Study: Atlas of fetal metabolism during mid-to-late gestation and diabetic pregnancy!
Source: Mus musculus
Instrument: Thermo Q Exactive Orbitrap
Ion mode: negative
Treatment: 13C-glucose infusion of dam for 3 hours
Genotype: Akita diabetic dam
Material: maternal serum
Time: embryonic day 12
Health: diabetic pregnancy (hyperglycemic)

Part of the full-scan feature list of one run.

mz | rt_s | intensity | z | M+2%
220.935 | 200 | 4.2e4 | - | -
275.934 | 200 | 2.4e4 | - | -
180.065 | 200 | 2.1e4 | - | -
411.088 | 200 | 1.9e4 | - | -
437.134 | 200 | 1.9e4 | - | -
266.009 | 200 | 1.8e4 | - | -
392.067 | 200 | 1.5e4 | - | -
309.097 | 200 | 1.5e4 | - | -
183.027 | 203 | 9.6e4 | - | -
298.912 | 203 | 6.5e4 | - | -
336.897 | 203 | 6.0e4 | 1 | -
207.086 | 203 | 4.2e4 | - | -
211.989 | 203 | 3.2e4 | - | -
182.044 | 203 | 3.0e4 | - | -
197.956 | 203 | 2.9e4 | - | -
140.976 | 203 | 2.2e4 | - | -
305.976 | 203 | 2.2e4 | - | -
206.072 | 203 | 2.0e4 | - | -
410.040 | 203 | 1.8e4 | - | -
259.919 | 203 | 1.7e4 | - | -
352.999 | 203 | 1.7e4 | - | -
134.971 | 203 | 1.6e4 | - | -
343.062 | 203 | 1.5e4 | - | -
198.953 | 207 | 1.1e5 | - | -
440.075 | 207 | 8.0e4 | - | -
385.966 | 207 | 7.2e4 | - | -
273.976 | 207 | 3.3e4 | - | -
182.930 | 207 | 3.1e4 | - | -
257.077 | 207 | 2.0e4 | - | -
132.011 | 210 | 3.7e5 | 1 | 5
423.088 | 210 | 1.1e5 | - | -
184.966 | 210 | 6.2e4 | - | -
446.992 | 210 | 4.0e4 | - | -
200.001 | 210 | 2.6e4 | - | -
249.957 | 210 | 1.7e4 | - | -
380.904 | 210 | 1.6e4 | - | -
263.038 | 210 | 1.6e4 | - | -
218.102 | 213 | 4.9e5 | 1 | -
90.017 | 213 | 3.0e5 | - | -
233.983 | 213 | 1.1e5 | - | -
122.023 | 213 | 5.5e4 | - | -
248.113 | 213 | 4.1e4 | - | -
253.107 | 213 | 2.5e4 | - | -
269.078 | 213 | 2.2e4 | - | -
256.093 | 213 | 2.1e4 | - | -
240.084 | 213 | 1.8e4 | - | -
240.142 | 213 | 1.5e4 | - | -
402.012 | 216 | 1.9e5 | 1 | -
165.054 | 216 | 1.0e5 | - | -
407.013 | 216 | 8.5e4 | - | -
276.930 | 216 | 7.6e4 | - | -
675.291 | 216 | 2.6e4 | - | -
138.986 | 216 | 2.2e4 | - | -
166.045 | 216 | 2.1e4 | - | -
265.147 | 216 | 1.6e4 | - | -
86.023 | 216 | 1.4e4 | - | -
177.039 | 219 | 1.2e5 | - | -
258.920 | 219 | 1.0e5 | - | -
115.002 | 219 | 8.9e4 | - | -
221.029 | 219 | 4.7e4 | - | -
394.091 | 219 | 3.4e4 | - | -
153.018 | 219 | 3.1e4 | - | -
119.049 | 219 | 2.9e4 | - | -
165.029 | 219 | 2.4e4 | - | -
409.009 | 219 | 2.3e4 | - | -
358.879 | 219 | 1.9e4 | - | -
103.049 | 223 | 5.3e5 | - | -
103.044 | 223 | 1.6e5 | - | -
103.032 | 223 | 1.1e5 | - | -
171.076 | 223 | 8.0e4 | - | -
182.979 | 223 | 4.0e4 | - | -
167.015 | 223 | 3.3e4 | - | -
180.032 | 223 | 3.2e4 | - | -
195.022 | 223 | 3.2e4 | - | -
309.006 | 223 | 3.1e4 | - | -
411.040 | 223 | 2.4e4 | - | -
121.031 | 223 | 2.2e4 | - | -
449.023 | 223 | 1.6e4 | - | -
130.049 | 226 | 5.0e5 | 1 | -
379.014 | 226 | 4.7e5 | 1 | 12
164.001 | 226 | 1.1e5 | - | -
110.974 | 226 | 9.4e4 | - | -
210.985 | 226 | 8.0e4 | - | -
382.024 | 226 | 3.8e4 | - | -
192.013 | 226 | 3.7e4 | - | -
561.043 | 226 | 3.2e4 | - | -
300.986 | 226 | 3.0e4 | - | -
362.048 | 226 | 3.0e4 | - | -
120.995 | 226 | 2.6e4 | - | -
246.960 | 226 | 2.2e4 | - | -
479.122 | 226 | 2.1e4 | - | -
250.977 | 226 | 2.1e4 | - | -
280.902 | 226 | 2.0e4 | - | -
172.039 | 226 | 2.0e4 | - | -
145.049 | 229 | 4.0e5 | 1 | 12
185.012 | 229 | 2.6e5 | 2 | -
161.007 | 229 | 2.3e5 | 1 | -
174.054 | 229 | 2.2e5 | - | -
400.090 | 229 | 6.1e4 | - | -
370.953 | 229 | 5.6e4 | - | -
